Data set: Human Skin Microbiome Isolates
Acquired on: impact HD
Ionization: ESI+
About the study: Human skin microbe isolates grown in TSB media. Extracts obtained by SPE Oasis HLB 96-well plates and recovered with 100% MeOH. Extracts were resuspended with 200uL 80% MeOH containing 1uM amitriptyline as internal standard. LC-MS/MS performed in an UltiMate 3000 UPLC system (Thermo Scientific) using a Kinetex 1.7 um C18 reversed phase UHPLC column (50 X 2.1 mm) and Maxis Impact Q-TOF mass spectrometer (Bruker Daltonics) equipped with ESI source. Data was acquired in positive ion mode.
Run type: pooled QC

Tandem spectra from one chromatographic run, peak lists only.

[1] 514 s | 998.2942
strong (>30%): 299.0496 355.0606 356.0627 359.0194 371.0919 429.0827
medium (5-30%): 167.0316 223.0459 281.0368 284.9959 297.0679 300.0505 341.0083 357.0583 360.0206 361.0155 372.0923 373.0881 415.0320 430.0832 431.0803 445.1147

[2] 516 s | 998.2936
strong (>30%): 299.0497 355.0603 356.0609 359.0187 371.0930 429.0831
medium (5-30%): 223.0459 225.0259 239.0783 281.0371 284.9961 297.0689 300.0500 341.0057 357.0592 360.0190 372.0919 373.0882 430.0819 431.0820 445.1134 446.1126

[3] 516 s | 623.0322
strong (>30%): 477.9845 540.0033 558.0131 623.0327
medium (5-30%): 289.9305 331.9438 352.9320 393.9641 395.9582 413.9710 415.9643 455.9837 457.9785 475.9899 541.0092
weak (<5%): 290.9142 291.9257 329.9460 333.9379 349.9564 351.9520 371.9613

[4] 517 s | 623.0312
strong (>30%): 477.9844 540.0039 623.0308
medium (5-30%): 269.9212 287.9333 289.9290 291.9241 329.9487 331.9423 349.9555 393.9643 411.9750 413.9710 415.9648 455.9832 457.9807 475.9893 541.0075 558.0175
weak (<5%): 333.9388 373.9547 391.9650

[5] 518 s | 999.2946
strong (>30%): 299.0498 355.0604 356.0610 359.0194 371.0913 429.0827
medium (5-30%): 223.0453 281.0363 284.9977 297.0691 300.0504 341.0073 357.0581 360.0181 372.0918 373.0872 415.0289 430.0822 431.0815 445.1138 446.1153 503.1037

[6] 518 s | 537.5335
strong (>30%): 282.2654
medium (5-30%): 281.2805 283.2704 299.2923

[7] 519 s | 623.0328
strong (>30%): 477.9846 540.0038 623.0316
medium (5-30%): 269.9228 289.9303 309.9379 311.9361 331.9408 333.9395 351.9495 353.9464 393.9620 395.9571 413.9687 415.9673 455.9830 457.9757 475.9892 541.0063 558.0161
weak (<5%): 125.9626 478.9844

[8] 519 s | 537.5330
strong (>30%): 282.2655
medium (5-30%): 281.2806 283.2684 299.2928 300.2944
weak (<5%): 284.2761

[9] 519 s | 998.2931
strong (>30%): 355.0599 356.0603 359.0202 371.0926 429.0806
medium (5-30%): 223.0457 225.0211 284.9925 297.0697 299.0486 300.0488 301.0480 341.0099 357.0588 360.0197 372.0933 373.0854 415.0284 430.0797 431.0774 445.1135 446.1164

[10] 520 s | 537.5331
strong (>30%): 282.2655
medium (5-30%): 281.2806 283.2686 299.2932
weak (<5%): 284.2748

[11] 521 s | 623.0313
strong (>30%): 477.9853 540.0028 558.0139 623.0303
medium (5-30%): 269.9218 289.9302 290.9138 329.9460 331.9439 351.9476 393.9626 413.9699 415.9687 455.9808 457.9786 475.9887 541.0067
weak (<5%): 274.9170 311.9355 478.9798 494.0030 602.0215

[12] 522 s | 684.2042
strong (>30%): 225.0243 239.0782 355.0605 359.0194 360.0209 429.0822
medium (5-30%): 73.0092 149.0195 167.0315 207.0119 221.0662 240.0774 281.0351 284.9970 299.0492 341.0060 342.0078 356.0609 357.0566 361.0160 430.0824 431.0789

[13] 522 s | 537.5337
strong (>30%): 282.2657
medium (5-30%): 281.2817 283.2681 299.2924
weak (<5%): 256.2472 300.2934

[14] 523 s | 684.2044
strong (>30%): 225.0254 239.0766 355.0605 359.0197 360.0194 429.0841
medium (5-30%): 147.0397 149.0190 167.0307 207.0126 221.0656 240.0789 281.0363 284.9962 299.0483 341.0085 342.0079 356.0590 361.0181 418.9879 430.0836 431.0783

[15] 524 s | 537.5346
strong (>30%): 282.2656
medium (5-30%): 281.2826 283.2686 299.2944
weak (<5%): 158.9384 300.3006

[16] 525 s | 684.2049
strong (>30%): 225.0249 239.0778 341.0086 355.0606 359.0190 360.0205 429.0827
medium (5-30%): 73.0094 149.0183 167.0318 221.0657 226.0256 240.0784 281.0364 284.9977 299.0499 342.0077 356.0626 357.0591 361.0180 430.0843 431.0820

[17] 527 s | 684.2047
strong (>30%): 225.0239 239.0773 355.0611 359.0188 360.0192 429.0820
medium (5-30%): 73.0093 147.0397 149.0194 167.0315 221.0657 240.0777 284.9957 299.0484 341.0078 342.0070 356.0605 357.0605 361.0166 418.9895 430.0818 431.0814

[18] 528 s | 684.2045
strong (>30%): 225.0249 239.0780 355.0602 359.0193 360.0202 429.0813
medium (5-30%): 73.0092 149.0184 167.0322 207.0127 221.0654 240.0790 284.9960 299.0494 341.0081 342.0083 356.0622 357.0578 361.0175 418.9889 430.0835 431.0811

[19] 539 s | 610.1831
strong (>30%): 239.0772 284.9982 299.0481 355.0594 356.0596
medium (5-30%): 71.9426 73.0094 91.0232 167.0291 196.9712 221.0710 226.9343 240.0811 266.9856 281.0364 285.9959 286.9926 300.0464 303.0072 344.9738 357.0583 418.9882

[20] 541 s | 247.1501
strong (>30%): 124.0576
medium (5-30%): 107.0285 148.0605 165.0888
weak (<5%): 83.0243 125.0608

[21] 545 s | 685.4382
strong (>30%): 685.4366
medium (5-30%): 158.9415 196.9707 225.0210 239.0763 311.2833 355.0569 359.0180 429.0819 549.4842 565.5144
weak (<5%): 107.9345 167.0295 216.9005 297.2623 519.2912 587.4971 683.4460 683.6340

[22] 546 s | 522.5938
strong (>30%): 522.5946
medium (5-30%): 90.9407 158.9387 519.2575

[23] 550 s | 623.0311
strong (>30%): 477.9854 540.0046 623.0311
medium (5-30%): 289.9294 290.9128 331.9427 351.9513 393.9619 413.9708 415.9654 455.9842 457.9774 475.9900 541.0091 558.0140
weak (<5%): 287.9330 353.9475 373.9555 395.9587 478.9845

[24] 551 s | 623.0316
strong (>30%): 477.9853 540.0042 623.0312
medium (5-30%): 289.9294 290.9145 331.9424 333.9416 351.9491 393.9621 395.9601 413.9707 415.9670 455.9839 457.9791 475.9896 478.9844 541.0054 558.0143
weak (<5%): 269.9240 274.9163 353.9460 371.9594

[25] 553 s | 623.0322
strong (>30%): 477.9858 540.0042 558.0156 623.0306
medium (5-30%): 289.9290 290.9153 291.9252 331.9442 351.9500 393.9641 395.9601 413.9713 415.9659 455.9814 457.9811 475.9905 541.0047
weak (<5%): 269.9203 329.9463 333.9367 353.9449

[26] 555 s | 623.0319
strong (>30%): 477.9850 540.0037 558.0152 623.0304
medium (5-30%): 200.9310 226.9350 289.9297 311.9318 331.9419 351.9494 353.9438 393.9622 413.9707 415.9647 455.9831 475.9857 541.0089
weak (<5%): 158.9390 269.9226 291.9254 373.9567 457.9769

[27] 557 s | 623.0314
strong (>30%): 477.9851 540.0037 558.0124 623.0310
medium (5-30%): 226.9339 269.9236 289.9305 291.9253 329.9473 331.9434 349.9551 351.9506 352.9351 353.9443 373.9550 393.9636 413.9680 415.9642 455.9815 457.9809 475.9895 541.0063

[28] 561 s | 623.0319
strong (>30%): 477.9848 540.0042 558.0136 623.0313
medium (5-30%): 269.9231 289.9305 290.9137 331.9437 351.9510 393.9635 395.9601 413.9702 415.9667 455.9825 457.9774 475.9896 541.0066
weak (<5%): 287.9369 329.9478 353.9456 373.9561 478.9836

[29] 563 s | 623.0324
strong (>30%): 477.9844 540.0036 558.0142 623.0324
medium (5-30%): 289.9298 290.9146 311.9343 331.9445 333.9391 351.9498 353.9469 393.9630 413.9698 415.9654 455.9836 457.9785 475.9897 541.0074
weak (<5%): 269.9227 287.9332 373.9567 395.9571

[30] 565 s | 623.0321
strong (>30%): 477.9858 540.0040 558.0156 623.0319
medium (5-30%): 289.9301 331.9447 351.9509 353.9478 393.9632 395.9588 413.9715 415.9675 455.9834 457.9784 475.9883 541.0071
weak (<5%): 287.9346 290.9166 291.9248 329.9478 349.9561 373.9562

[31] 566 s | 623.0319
strong (>30%): 477.9853 540.0037 558.0153 623.0320
medium (5-30%): 125.9621 287.9338 289.9303 331.9427 333.9379 351.9511 393.9632 395.9578 413.9701 415.9649 455.9826 457.9800 475.9892 541.0062
weak (<5%): 291.9253 311.9351 353.9463 373.9545

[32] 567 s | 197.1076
strong (>30%): 98.0269 116.9403 132.9302 150.9422 154.0477 169.1094
medium (5-30%): 70.0264 70.9194 72.8993 90.9130 100.0421 111.9532 114.9164 124.0826 134.9319 142.9266 148.9424 149.9180 151.9161 153.0379 155.9490 197.1075

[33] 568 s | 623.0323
strong (>30%): 477.9854 540.0038 558.0159 623.0322
medium (5-30%): 289.9301 331.9435 351.9505 353.9463 393.9626 413.9705 415.9662 455.9826 475.9893 541.0089
weak (<5%): 125.9631 269.9222 291.9259 329.9465 333.9388 373.9567 395.9593 457.9786

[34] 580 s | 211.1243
strong (>30%): 70.0267 98.0263 138.1005 154.0486 183.1278 211.1236
medium (5-30%): 86.0624 90.8691 92.9865 111.9968 114.0612 122.9952 124.0839 130.9733 132.9326 134.9951 146.9481 148.9858 153.0406 155.1279 164.9597 197.1060

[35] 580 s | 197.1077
strong (>30%): 132.9296 150.9432 154.0479
medium (5-30%): 70.0268 70.9192 72.0425 72.8991 90.9132 98.0259 98.9416 111.9537 114.9167 124.0819 124.9885 137.0433 142.9267 153.0395 155.9482 168.9551 169.1086 173.9604 197.1060

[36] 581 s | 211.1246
strong (>30%): 70.0269 98.0267 114.0598 138.1010 154.0487 164.9601 183.1263 211.1233
medium (5-30%): 86.0620 92.9865 98.9413 110.0289 111.9958 130.9719 132.9293 146.9493 148.9866 149.9204 153.0404 155.1284 166.0996 197.1082

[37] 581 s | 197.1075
strong (>30%): 124.0825 132.9304 150.9430 154.0486
medium (5-30%): 70.0273 70.9199 72.0427 72.8994 90.9130 98.0270 98.9419 100.0412 111.9532 114.9167 141.1124 142.9266 153.0401 155.9467 168.9556 169.1099 173.9606 197.1077

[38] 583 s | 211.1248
strong (>30%): 70.0266 98.0268 114.0604 130.9734 138.1001 154.0487 211.1246
medium (5-30%): 86.0614 90.8695 92.9870 111.9974 122.9939 134.9960 146.9467 148.9864 153.0411 155.0557 155.1284 164.9607 166.0987 183.1265 197.1077

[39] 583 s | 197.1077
strong (>30%): 70.0266 72.8996 98.0271 124.0826 132.9300 150.9430 154.0486 169.1096 197.1075
medium (5-30%): 70.9190 72.0426 90.9127 98.9417 111.9528 114.9169 141.1119 142.9269 148.9857 153.0409 155.9495 168.9567 173.9610

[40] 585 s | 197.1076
strong (>30%): 70.0267 72.8989 124.0824 132.9300 150.9429 154.0474 169.1094
medium (5-30%): 70.9196 72.0429 90.9132 98.0269 98.9408 111.9539 114.9167 124.9882 141.1116 142.9255 153.0381 155.0524 155.9493 168.9556 197.1071

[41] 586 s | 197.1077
strong (>30%): 70.0263 72.8989 98.0270 124.0829 132.9301 142.9274 150.9434 154.0480 169.1085
medium (5-30%): 70.9189 72.0430 90.9129 98.9416 100.0431 111.9533 111.9955 124.9896 137.0408 153.0415 155.9478 173.9613 197.1064

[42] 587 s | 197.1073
strong (>30%): 70.0267 98.0266 124.0823 132.9301 150.9425 154.0475 197.1077
medium (5-30%): 70.9201 72.0433 72.8989 90.9133 100.0431 111.9539 111.9979 114.9162 124.9901 141.1127 142.9272 153.0407 155.9484 169.1095 173.9625

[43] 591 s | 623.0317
strong (>30%): 477.9851 540.0036 558.0146 623.0312
medium (5-30%): 269.9222 289.9298 331.9429 351.9501 353.9464 373.9554 393.9630 413.9703 415.9660 455.9826 457.9768 475.9891 541.0057
weak (<5%): 290.9142 291.9250 329.9477 333.9387 395.9579

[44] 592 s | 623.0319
strong (>30%): 477.9854 540.0038 558.0144 623.0312
medium (5-30%): 289.9297 290.9139 331.9432 351.9503 393.9626 413.9703 415.9660 455.9821 457.9785 475.9901 541.0067
weak (<5%): 125.9627 269.9222 287.9351 311.9355 329.9482 333.9393 353.9466

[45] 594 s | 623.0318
strong (>30%): 477.9856 540.0038 558.0153 623.0319
medium (5-30%): 287.9338 289.9297 331.9436 351.9496 353.9464 373.9560 393.9635 413.9704 415.9660 455.9826 457.9776 475.9894 541.0063
weak (<5%): 269.9226 290.9142 291.9253 329.9480 395.9597

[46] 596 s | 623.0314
strong (>30%): 477.9848 540.0035 558.0146 623.0312
medium (5-30%): 289.9298 290.9133 331.9435 351.9511 353.9443 373.9560 393.9630 413.9700 415.9658 455.9823 457.9794 475.9896 541.0049
weak (<5%): 125.9621 269.9211 287.9347 311.9363 329.9461

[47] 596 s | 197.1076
strong (>30%): 70.0264 98.0269 124.0822 132.9289 150.9427 154.0477 197.1072
medium (5-30%): 72.0421 72.8993 98.9434 100.0431 111.9959 114.9165 124.9892 126.0490 129.9660 141.1117 142.9262 153.0392 155.0526 155.9486 169.1081

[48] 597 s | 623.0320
strong (>30%): 477.9847 540.0039 558.0146 623.0316
medium (5-30%): 289.9306 331.9430 351.9503 353.9457 373.9559 393.9630 413.9700 415.9656 455.9824 457.9795 475.9898 541.0062
weak (<5%): 269.9227 290.9147 291.9256 329.9477 333.9386 395.9593
